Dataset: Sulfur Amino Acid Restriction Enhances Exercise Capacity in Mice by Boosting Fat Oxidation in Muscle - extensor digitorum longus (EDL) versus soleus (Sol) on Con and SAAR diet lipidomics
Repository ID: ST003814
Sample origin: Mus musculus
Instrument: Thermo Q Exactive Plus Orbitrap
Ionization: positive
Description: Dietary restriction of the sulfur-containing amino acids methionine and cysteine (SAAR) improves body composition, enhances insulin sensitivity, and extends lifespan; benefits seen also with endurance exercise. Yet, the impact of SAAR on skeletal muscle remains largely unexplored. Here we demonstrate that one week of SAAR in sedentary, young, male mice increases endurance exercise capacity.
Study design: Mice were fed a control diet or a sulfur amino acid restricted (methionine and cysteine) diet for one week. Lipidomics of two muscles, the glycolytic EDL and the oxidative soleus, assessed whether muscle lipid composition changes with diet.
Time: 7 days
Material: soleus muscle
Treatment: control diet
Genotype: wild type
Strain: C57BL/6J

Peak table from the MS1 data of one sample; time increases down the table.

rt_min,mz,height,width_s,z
14.49,650.643,3.6e5,19,1
14.49,394.221,3.5e5,33,-
14.51,563.575,1.4e6,10,1
14.51,552.404,7.8e5,10,1
14.51,607.507,7.3e5,10,1
14.51,607.390,6.0e5,12,1
14.51,444.419,3.0e5,7,-
14.53,580.602,2.4e6,10,1
14.53,730.538,7.5e5,11,1
14.53,714.657,6.6e5,11,1
14.53,404.315,5.5e5,7,-
14.53,385.273,4.8e5,8,1
14.53,800.722,4.0e5,14,1
14.53,425.376,3.9e5,8,-
14.53,749.183,3.6e5,8,1
14.53,288.289,3.3e5,8,-
14.53,932.717,3.2e5,10,1
14.53,552.571,3.1e5,8,-
14.53,491.456,2.9e5,6,-
14.53,732.589,2.5e5,10,-
14.53,445.367,2.5e5,14,-
14.56,531.407,2.5e6,10,1
14.56,440.349,2.4e6,7,1
14.56,804.588,2.0e6,10,1
14.56,657.592,1.7e6,11,1
14.56,641.302,1.7e6,10,-
14.56,723.600,1.5e6,8,1
14.56,537.878,1.5e6,11,1
14.56,754.537,1.3e6,10,1
14.56,770.605,1.3e6,7,1
14.56,698.263,1.2e6,8,1
14.56,597.935,1.1e6,12,1
14.56,358.200,1.1e6,10,1
14.56,396.382,1.0e6,7,-
14.56,683.607,9.3e5,11,1
14.56,788.722,8.9e5,11,1
14.56,413.265,8.3e5,7,-
14.56,517.472,8.2e5,7,1
14.56,772.727,7.6e5,8,1
14.56,667.611,7.2e5,10,1
14.56,451.450,6.5e5,10,1
14.56,478.315,5.7e5,14,1
14.56,707.605,5.7e5,10,1
14.56,759.671,5.6e5,10,-
14.56,663.452,5.3e5,8,1
14.56,505.472,5.0e5,7,1
14.56,802.738,4.4e5,8,1
14.56,535.883,4.3e5,8,-
14.56,463.425,4.3e5,7,-
14.56,279.158,4.3e5,10,-
14.56,364.260,4.3e5,10,-
14.56,729.650,4.2e5,12,1
14.56,436.268,3.9e5,14,-
14.56,553.389,3.7e5,7,-
14.56,266.283,3.7e5,10,-
14.56,384.325,3.6e5,14,-
14.56,936.748,3.6e5,11,1
14.56,613.271,3.4e5,10,1
14.56,746.676,3.0e5,6,1
14.56,637.622,2.8e5,11,1
14.56,669.333,2.8e5,10,-
14.56,258.278,2.8e5,11,-
14.56,465.465,2.8e5,14,-
14.56,265.252,2.7e5,10,-
14.56,360.323,2.7e5,6,-
14.56,758.713,2.7e5,14,1
14.56,697.364,2.7e5,8,-
14.56,840.586,2.7e5,7,1
14.56,458.362,2.6e5,7,-
14.58,702.649,7.0e5,11,1
14.58,746.509,5.5e5,6,1
14.58,717.613,5.5e5,11,1
14.58,952.743,4.1e5,12,-
14.58,665.596,4.1e5,15,1
14.58,376.211,3.6e5,46,-
14.58,780.589,3.5e5,6,-
14.58,786.743,3.4e5,8,-
14.58,423.361,3.3e5,7,-
14.58,908.717,3.2e5,10,1
14.58,580.493,3.2e5,8,-
14.58,699.603,2.9e5,12,-
14.58,482.492,2.7e5,8,-
14.58,747.878,2.7e5,8,-
14.58,776.616,2.7e5,7,-
14.58,468.477,2.6e5,10,-
14.60,798.599,1.5e6,14,1
14.60,752.548,1.4e6,15,-
14.60,804.552,8.3e5,8,1
14.60,538.518,7.0e5,7,1
14.60,769.556,6.4e5,7,-
14.60,978.758,2.5e5,11,1
14.62,892.653,6.8e5,18,1
14.62,872.555,6.5e5,15,-
14.62,520.508,5.8e5,8,-
14.65,845.585,7.1e5,11,2
14.65,951.712,4.6e5,11,1
14.65,834.881,3.1e5,12,1
14.65,921.704,3.1e5,17,1
14.65,832.296,2.5e5,12,-
14.67,834.836,1.3e6,10,-
14.69,835.371,2.0e6,14,1
14.69,833.842,1.4e6,10,-
14.69,822.095,3.5e5,12,-
14.69,785.901,3.5e5,17,-
14.74,834.328,3.4e5,10,-
14.74,780.552,3.2e5,8,1
14.76,833.821,9.8e5,15,-
14.76,814.611,9.5e5,10,-
14.76,811.336,4.8e5,10,1
14.76,787.305,4.3e5,14,1
14.76,796.524,3.0e5,14,1
14.76,772.525,2.8e5,8,-
14.76,785.887,2.8e5,8,-
14.79,832.583,2.3e6,10,1
14.79,809.855,2.7e5,11,-
14.81,445.366,7.5e5,8,1
14.81,809.651,6.8e5,19,-
14.81,647.457,4.4e5,8,1
14.81,882.596,2.7e5,6,-
14.81,426.335,2.5e5,8,-
14.83,778.566,3.8e5,11,-
14.83,842.566,3.5e5,8,1
14.83,829.680,2.6e5,7,-
14.86,820.584,2.1e6,10,1
14.86,606.508,3.5e5,11,1
14.88,495.403,9.8e5,10,1
14.88,556.492,7.7e5,10,1
14.88,793.262,7.0e5,18,-
14.88,465.466,4.0e5,22,-
14.88,978.759,3.9e5,12,1
14.88,958.732,3.0e5,19,-
14.90,934.733,1.8e6,17,-
14.90,796.563,1.7e6,12,1
14.90,879.657,6.1e5,11,1
14.90,772.584,5.6e5,11,1
14.90,792.842,5.3e5,10,1
14.90,797.650,4.8e5,11,-
14.90,806.604,4.2e5,17,1
14.90,580.602,3.6e5,14,-
14.90,835.845,2.6e5,10,-
14.92,909.667,8.6e5,12,1
14.92,624.416,6.9e5,10,1
14.92,840.626,6.5e5,11,-
14.92,439.250,5.4e5,10,1
14.92,865.640,4.5e5,12,1
14.92,639.373,3.0e5,8,1
14.92,708.510,2.8e5,7,1
14.95,793.272,8.1e5,7,1
14.95,651.511,6.0e5,14,-
14.95,694.495,4.3e5,10,1
14.95,780.553,2.8e5,14,1
14.95,628.537,2.8e5,11,-
14.95,893.673,2.8e5,11,1
14.97,676.526,5.1e5,12,1
14.97,918.737,4.2e5,17,-
14.97,652.499,2.7e5,11,-
14.97,798.654,2.5e5,11,-
14.99,762.543,2.3e6,12,1
14.99,794.601,1.9e6,18,1
14.99,935.736,1.0e6,17,-
14.99,652.508,4.2e5,14,1
14.99,794.265,3.8e5,14,1
14.99,475.377,3.3e5,11,-
14.99,603.534,2.5e5,14,1
15.02,815.537,1.9e6,19,-
15.02,778.575,7.8e5,11,1
15.02,625.575,6.0e5,14,1
15.02,627.533,5.9e5,11,-
15.02,791.833,5.7e5,7,1
15.02,738.542,4.8e5,11,1
15.02,545.456,2.9e5,10,-
15.02,652.515,2.7e5,12,-
15.04,540.461,1.4e6,8,1
15.04,790.536,8.3e5,14,1
15.04,773.632,3.7e5,6,-
15.04,547.399,2.8e5,8,-
15.04,733.556,2.7e5,11,-
15.06,630.508,4.6e5,11,1
15.06,311.257,3.4e5,10,-
15.09,910.733,6.7e5,15,1
15.09,822.598,4.9e5,15,1
15.09,559.516,2.7e5,11,1
15.11,784.583,1.5e6,10,1
15.11,870.596,9.9e5,11,1
15.11,647.458,7.1e5,10,1
15.11,429.372,5.9e5,26,1
15.11,479.409,5.4e5,8,1
15.11,791.344,5.3e5,10,1
15.11,552.534,3.0e5,8,-
15.13,632.524,8.9e5,10,1
15.13,788.723,8.6e5,10,-
15.13,724.524,5.1e5,11,1
15.13,732.554,4.0e5,14,-
15.13,510.393,2.8e5,8,-
15.16,704.558,1.5e6,10,1
15.16,770.604,1.1e6,17,1
15.16,764.559,8.9e5,13,1
15.16,734.606,2.7e5,13,1
15.18,547.345,2.0e6,8,1
15.18,580.493,5.5e5,10,1
